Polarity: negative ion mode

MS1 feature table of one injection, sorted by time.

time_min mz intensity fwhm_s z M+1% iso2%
15.31 272.794 2.7e1 10 - - -
15.31 712.508 2.4e1 13 - - -
15.31 374.720 2.3e1 5 - - -
15.31 926.249 1.9e1 9 - - -
15.31 278.787 1.2e1 5 - - -
15.31 710.468 3.5e1 8 - - -
15.31 316.782 1.3e1 7 - - -
15.32 118.928 2.3e1 3 - - -
15.33 216.856 5.9e1 17 - - -
15.34 965.801 4.9e1 6 - - -
15.34 297.787 2.0e1 4 - - -
15.34 980.781 1.7e1 6 - - -
15.34 642.432 1.5e1 5 - - -
15.35 572.437 1.2e1 4 - - -
15.36 815.472 2.1e1 4 - - -
15.36 376.707 1.9e1 4 - - -
15.36 437.353 1.2e1 3 - - -
15.37 743.480 3.7e1 6 - - -
15.37 223.025 1.9e1 5 - - -
15.37 951.764 1.4e1 4 - - -
15.37 125.931 5.5e1 20 - - -
15.37 682.453 3.4e1 4 - - -
15.37 283.779 3.0e1 3 - - -
15.37 1106.844 1.6e1 10 - - -
15.38 712.496 2.3e1 4 - - -
15.38 214.864 1.4e1 6 - - -
15.39 174.868 3.6e1 5 - - -
15.40 114.936 5.3e1 34 - - -
15.40 102.936 2.8e1 8 - - -
15.40 805.609 2.8e1 9 - - -
15.41 216.852 6.0e1 4 - - -
15.41 925.213 2.4e1 6 - - -
15.41 293.176 2.3e1 8 - - -
15.41 217.858 1.7e1 2 - - -
15.41 215.858 1.2e1 6 - - -
15.42 789.234 1.1e1 4 - - -
15.43 274.789 5.1e1 4 - - -
15.43 1120.843 3.5e1 4 - - -
15.44 669.493 3.2e1 8 - - -
15.44 272.790 2.4e1 7 - - -
15.45 683.485 5.3e1 4 - - -
15.45 707.467 4.7e1 6 - - -
15.45 966.790 4.5e1 9 - - -
15.45 806.615 2.2e1 4 - - -
15.45 480.371 1.7e1 3 - - -
15.46 452.336 1.6e1 3 - - -
15.46 189.860 1.5e1 6 - - -
15.47 274.794 4.7e1 3 - - -
15.47 113.928 4.4e1 37 - - -
15.48 378.710 1.3e1 6 - - -
15.49 274.790 4.7e1 3 - - -
15.49 376.708 2.4e1 5 - - -
15.49 692.548 1.7e1 4 - - -
15.49 372.719 1.3e1 6 - - -
15.50 965.797 5.4e1 5 - - -
15.50 686.488 2.1e1 5 - - -
15.51 1119.848 4.6e1 6 - - -
15.52 713.161 2.3e1 4 - - -
15.52 176.854 1.5e1 5 - - -
15.53 1121.847 2.7e1 3 - - -
15.53 174.866 3.4e1 12 - - -
15.53 925.213 2.5e1 5 - - -
15.54 965.783 6.1e1 5 - - -
15.54 710.493 5.3e1 5 - - -
15.54 743.469 3.1e1 7 - - -
15.54 217.854 2.0e1 5 - - -
15.54 915.665 1.9e1 6 1 53 -
15.55 683.471 5.9e1 5 - - -
15.55 817.503 2.1e1 2 - - -
15.57 201.855 2.7e1 4 - - -
15.57 537.322 2.1e1 4 - - -
15.58 685.486 5.1e1 8 - - -
15.58 374.711 2.9e1 11 - - -
15.58 283.783 2.8e1 8 - - -
15.58 714.173 1.9e1 4 - - -
15.59 112.987 5.1e1 37 - - -
15.59 184.864 3.2e1 27 - - -
15.59 299.781 2.7e1 7 - - -
15.59 276.789 2.0e1 6 - - -
15.59 197.861 1.8e1 6 - - -
15.59 125.930 5.3e1 62 - - -
15.59 951.771 2.2e1 5 - - -
15.60 214.866 1.4e1 4 - - -
15.62 981.786 1.9e1 5 - - -
15.62 629.424 1.7e1 4 - - -
15.62 202.857 1.2e1 8 - - -
15.64 705.473 1.7e1 4 - - -
15.64 697.488 3.0e1 3 - - -
15.64 382.290 1.8e1 6 - - -
15.64 316.781 1.7e1 5 - - -
15.64 358.722 1.3e1 7 - - -
15.64 218.857 1.2e1 4 - - -
15.65 1119.871 5.2e1 4 - - -
15.65 114.934 4.5e1 8 - - -
15.65 531.123 1.4e1 4 - - -
15.65 692.530 1.1e1 5 - - -
15.66 198.870 2.2e1 2 - - -
15.66 698.482 1.8e1 6 - - -
15.66 183.862 1.6e1 10 - - -
15.67 381.278 6.1e1 6 - - -
